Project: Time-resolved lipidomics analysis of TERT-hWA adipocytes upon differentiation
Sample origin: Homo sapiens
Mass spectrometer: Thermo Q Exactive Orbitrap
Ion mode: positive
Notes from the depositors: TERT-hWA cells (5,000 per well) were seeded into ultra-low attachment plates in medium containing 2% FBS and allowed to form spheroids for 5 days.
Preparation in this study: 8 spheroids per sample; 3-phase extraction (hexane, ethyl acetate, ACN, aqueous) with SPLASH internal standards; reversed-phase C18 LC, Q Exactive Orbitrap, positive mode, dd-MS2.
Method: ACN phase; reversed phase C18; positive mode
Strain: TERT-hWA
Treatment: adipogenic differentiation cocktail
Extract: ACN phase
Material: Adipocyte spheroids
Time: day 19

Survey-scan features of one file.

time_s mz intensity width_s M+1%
1636 393.290 2.2e5 226 -
1638 251.047 4.3e5 798 15
1644 391.285 8.8e6 798 26
1644 284.962 1.6e6 542 -
1644 549.508 1.4e6 479 -
1644 327.078 1.2e6 790 -
1644 287.222 4.7e5 590 -
1644 291.253 2.3e5 1035 -
1644 363.253 2.0e5 627 -
1646 475.416 2.1e5 431 -
1652 313.144 3.1e6 901 -
1652 277.129 5.6e5 880 -
1657 328.082 2.6e5 736 -
1660 545.340 3.8e5 625 -
1660 318.192 2.0e5 787 -
1663 327.009 3.0e6 814 -
1663 329.005 2.7e6 864 -
1663 331.003 8.8e5 803 -
1663 369.126 7.1e5 768 -
1671 259.191 5.3e5 808 -
1671 255.160 3.0e5 720 -
1673 361.223 4.1e5 649 -
1679 279.160 7.1e6 811 18
1679 286.959 1.5e6 542 -
1679 328.012 3.1e5 792 -
1681 271.146 4.3e5 744 -
1692 492.406 4.9e5 665 -
1692 478.390 3.1e5 603 -
1692 331.203 2.5e5 641 -
1694 283.264 4.4e5 1384 -
1697 289.274 2.7e5 920 -
1716 482.406 5.5e5 1328 -
1716 378.249 3.9e5 742 -
1721 288.956 5.1e5 463 -
1724 330.900 1.9e5 396 -
1734 438.380 6.0e5 1180 -
1740 424.364 3.5e5 1244 -
1756 330.220 2.6e5 1352 -
1758 330.009 2.8e5 795 -
1758 294.155 2.0e5 896 -
1766 275.259 2.8e5 950 -
1769 251.186 6.8e5 1174 -
1769 297.243 3.1e5 966 -
1769 272.186 2.2e5 877 -
1777 251.001 2.2e5 670 -
1833 267.196 3.0e5 888 -
1835 614.485 2.2e5 1191 -
1838 267.121 2.0e5 851 -
1851 553.460 8.2e5 548 42
1851 308.280 3.5e5 1306 -
1851 556.443 2.3e5 1099 -
1860 363.172 2.0e5 806 -
1862 311.147 2.0e5 925 -
1870 399.230 3.0e5 808 -
1873 271.116 2.0e5 712 -
1875 304.249 7.7e5 622 -
1875 383.205 7.0e5 1241 -
1875 342.869 2.0e5 1215 -
1883 410.857 2.5e5 1252 -
1907 425.215 2.0e5 1163 -
1913 354.286 4.1e5 907 -
1913 348.991 2.5e5 813 -
1915 512.417 2.9e5 1180 -
1926 336.129 2.7e5 1035 -
1928 301.141 2.4e6 1059 -
1931 413.267 4.3e6 1271 27
1931 570.459 3.2e5 1153 -
1934 393.299 3.6e5 1274 -
1934 264.254 2.3e5 1073 -
1934 478.845 2.2e5 1258 -
1936 284.911 3.1e5 1179 -
1939 441.298 3.6e5 1086 -
1939 468.390 3.3e5 1161 -
1939 309.204 2.5e5 840 -
1942 269.136 2.2e5 851 -
1944 350.988 2.4e5 813 -
1950 335.126 1.2e6 1107 -
1950 302.145 4.4e5 984 -
1952 340.929 5.3e5 420 15
1952 272.942 3.9e5 423 -
1952 447.905 3.4e5 191 -
1952 379.917 3.2e5 258 -
1952 311.930 2.3e5 274 -
1952 269.210 1.9e5 1199 -
1955 420.886 9.5e5 223 -
1955 352.898 8.7e5 279 -
1955 488.873 7.5e5 197 -
1955 556.861 7.4e5 125 -
1955 624.848 5.5e5 125 -
1955 692.836 4.8e5 21 -
1955 299.111 4.8e5 995 13
1955 760.823 4.4e5 16 -
1955 408.917 4.1e5 292 17
1955 255.059 4.0e5 1174 -
1955 326.379 3.5e5 609 23
1955 476.905 3.3e5 239 -
1955 544.892 3.2e5 167 -
1955 828.811 3.1e5 16 -
1955 515.893 3.1e5 141 -
1955 422.882 3.0e5 239 -
